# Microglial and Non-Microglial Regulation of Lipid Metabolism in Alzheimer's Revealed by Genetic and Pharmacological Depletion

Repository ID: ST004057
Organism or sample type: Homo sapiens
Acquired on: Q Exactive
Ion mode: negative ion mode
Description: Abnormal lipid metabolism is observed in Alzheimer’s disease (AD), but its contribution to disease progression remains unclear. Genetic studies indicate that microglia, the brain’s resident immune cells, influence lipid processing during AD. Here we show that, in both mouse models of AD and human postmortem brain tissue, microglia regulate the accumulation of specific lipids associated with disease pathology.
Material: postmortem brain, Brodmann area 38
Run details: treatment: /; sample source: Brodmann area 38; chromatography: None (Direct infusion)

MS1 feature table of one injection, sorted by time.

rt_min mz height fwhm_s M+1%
3.27 724.426 6.3e4 13 -
3.27 712.434 5.8e4 4 -
3.27 596.351 5.8e4 7 -
3.29 864.495 7.2e4 24 -
3.29 731.498 7.1e4 14 -
3.29 772.542 7.1e4 5 -
3.29 807.567 7.1e4 7 -
3.29 560.449 6.7e4 9 -
3.29 702.509 6.6e4 6 -
3.29 584.351 5.6e4 6 -
3.29 771.528 4.6e4 4 -
3.31 659.380 6.7e4 7 -
3.31 908.529 7.3e4 4 -
3.31 783.494 7.2e4 4 -
3.31 919.629 7.1e4 9 -
3.31 881.492 6.6e4 5 -
3.31 843.587 6.6e4 14 -
3.31 566.437 6.6e4 7 -
3.31 581.868 6.5e4 5 -
3.31 808.927 6.1e4 8 -
3.31 793.431 5.8e4 7 -
3.31 834.260 5.4e4 7 -
3.31 921.645 5.2e4 5 -
3.31 643.428 4.9e4 5 -
3.32 736.434 7.2e4 8 -
3.32 914.630 7.2e4 20 -
3.32 692.461 6.3e4 6 -
3.32 740.479 6.1e4 32 -
3.32 834.783 6.1e4 7 -
3.32 717.520 5.9e4 6 -
3.32 841.529 5.0e4 4 -
3.33 668.957 6.8e4 5 -
3.33 680.951 5.8e4 7 -
3.33 575.951 4.8e4 5 -
3.34 963.482 7.0e4 17 -
3.35 752.553 7.1e4 3 -
3.35 634.331 6.3e4 9 -
3.35 723.451 6.0e4 6 -
3.35 885.598 4.8e4 5 -
3.36 741.010 7.0e4 12 -
3.37 802.952 5.3e4 5 -
3.37 616.860 4.5e4 5 -
3.37 694.950 4.1e4 4 -
3.38 790.932 7.4e4 6 -
3.38 994.935 7.2e4 8 -
3.38 602.514 6.7e4 17 -
3.38 584.946 6.4e4 5 -
3.38 717.464 5.5e4 4 -
3.38 824.569 5.3e4 4 -
3.38 586.859 4.5e4 4 -
3.38 551.185 6.2e4 20 -
3.38 753.988 5.6e4 4 -
3.38 619.377 5.5e4 5 -
3.38 908.631 4.6e4 5 -
3.39 863.613 5.1e4 4 -
3.39 590.946 4.9e4 2 -
3.39 980.560 4.6e4 5 -
3.42 706.387 4.7e4 6 -
3.43 884.594 7.2e4 6 -
3.43 904.645 7.0e4 24 -
3.43 885.588 7.0e4 10 -
3.43 835.568 6.2e4 26 -
3.43 754.423 6.0e4 4 -
3.43 721.856 6.0e4 6 -
3.43 593.231 5.9e4 8 122
3.43 560.330 5.4e4 3 -
3.43 752.553 5.0e4 4 -
3.43 660.547 4.6e4 4 -
3.43 678.357 4.5e4 8 -
3.44 680.951 7.1e4 7 -
3.45 776.430 6.3e4 9 -
3.45 915.579 6.2e4 5 -
3.45 759.530 6.2e4 4 -
3.48 842.497 7.4e4 4 -
3.48 673.388 6.2e4 9 -
3.48 796.513 5.6e4 5 -
3.49 556.299 7.0e4 6 -
3.50 863.612 7.7e4 4 -
3.50 745.551 7.2e4 4 -
3.50 868.525 6.8e4 2 -
3.50 790.932 6.2e4 3 -
3.50 586.859 5.7e4 4 -
3.50 582.278 5.7e4 7 -
3.50 668.957 5.6e4 5 -
3.50 872.833 5.3e4 6 -
3.51 776.516 7.7e4 24 -
3.51 785.546 7.5e4 3 -
3.51 908.633 6.8e4 5 -
3.52 919.630 7.2e4 18 -
3.52 809.930 7.7e4 8 -
3.52 715.501 6.7e4 6 -
3.52 834.263 5.0e4 12 -
3.53 591.224 7.7e4 14 -
3.53 694.950 6.0e4 5 -
3.53 844.540 5.4e4 7 -
3.53 759.494 5.3e4 9 -
3.54 858.920 7.8e4 13 -
3.54 729.010 6.8e4 8 -
3.54 777.504 6.6e4 5 -
3.54 831.530 6.0e4 5 -
3.54 581.868 5.4e4 5 -
3.55 893.529 5.5e4 6 -
3.56 943.796 7.5e4 9 -
3.56 823.560 7.5e4 17 -
3.56 893.613 6.8e4 11 -
3.57 752.553 7.8e4 6 -
3.57 732.475 7.5e4 9 -
3.57 854.511 7.4e4 9 -
3.57 809.566 7.0e4 9 -
3.57 664.342 6.6e4 16 -
3.57 759.530 6.6e4 13 -
3.57 807.567 6.6e4 13 -
3.57 781.528 6.3e4 12 -
3.57 721.856 6.0e4 9 -
3.57 854.547 5.9e4 6 -
3.57 566.949 5.9e4 3 -
3.57 551.185 5.6e4 5 -
3.57 721.331 5.5e4 4 -
3.58 996.554 7.2e4 7 -
3.58 994.469 6.6e4 25 -
3.58 620.860 6.7e4 17 -
3.58 625.938 6.1e4 5 -
3.58 764.004 6.0e4 8 -
3.58 847.524 5.6e4 14 -
3.58 724.444 5.4e4 6 -
3.58 838.586 5.0e4 4 -
3.59 710.945 7.6e4 3 -
3.59 975.913 7.1e4 20 -
3.61 811.561 7.0e4 7 -
3.61 583.467 6.4e4 8 -
3.61 580.358 6.2e4 9 -
3.61 988.835 6.0e4 10 -
3.62 596.351 6.6e4 10 -
3.62 699.490 6.3e4 13 -
3.62 775.525 5.7e4 15 -
3.62 581.867 5.3e4 9 -
3.64 607.883 7.7e4 13 -
3.64 723.510 7.2e4 11 -
3.64 808.924 6.6e4 4 -
3.64 603.317 6.5e4 9 -
3.64 790.932 6.5e4 8 -
3.65 680.950 6.5e4 7 -
3.66 582.278 7.8e4 11 -
3.66 785.509 7.2e4 10 -
3.66 584.351 6.8e4 18 -
3.66 980.559 6.4e4 4 -
3.66 626.522 6.3e4 3 -
3.66 834.941 6.0e4 7 -
3.66 717.465 5.8e4 3 -
3.66 835.568 5.5e4 18 -
3.66 692.461 5.0e4 4 -
3.66 771.528 4.9e4 7 -
3.66 691.938 4.6e4 4 -
3.67 932.503 4.5e4 5 -
3.70 741.011 6.3e4 8 -
3.70 872.833 5.4e4 8 -
3.70 593.231 5.0e4 3 145
3.70 941.915 4.5e4 5 -
3.71 957.780 7.8e4 20 -
3.71 900.616 7.6e4 5 -
3.71 634.330 7.3e4 6 -
3.71 982.514 7.1e4 8 -
3.71 740.480 6.8e4 3 -
3.71 783.494 6.7e4 24 -
3.71 566.437 6.5e4 7 -
3.71 915.580 6.4e4 9 -
3.71 610.446 6.4e4 4 -
3.71 668.957 6.3e4 6 -
3.71 822.572 6.1e4 6 -
3.71 602.514 5.9e4 6 -
3.71 712.434 5.6e4 5 -
3.71 828.454 5.3e4 3 -
3.71 777.504 5.3e4 5 -
3.71 651.401 5.2e4 3 -
3.72 759.973 7.2e4 5 -
3.72 715.501 6.9e4 6 -
3.72 736.434 5.2e4 5 -
3.72 804.947 4.7e4 6 -
3.72 848.799 4.7e4 7 -
3.72 552.268 5.9e4 25 -
3.72 963.482 5.8e4 8 -
3.73 696.366 4.9e4 6 -
3.75 602.340 5.4e4 6 -
3.75 996.555 5.2e4 10 -
3.75 863.613 3.9e4 3 -
3.76 580.358 7.2e4 2 -
3.76 904.645 6.7e4 7 -
3.76 678.356 5.3e4 6 -
3.76 858.921 5.2e4 3 -
3.76 790.932 4.8e4 2 -
3.79 701.525 7.8e4 4 -
3.79 702.509 7.3e4 8 -
3.79 798.557 6.5e4 3 -
3.79 658.402 6.3e4 4 -
3.79 707.496 6.0e4 4 -
3.79 675.365 5.8e4 7 -
3.80 885.598 6.0e4 8 -
3.80 651.401 5.6e4 4 -
3.80 908.632 5.2e4 5 -
3.81 834.942 6.1e4 4 -
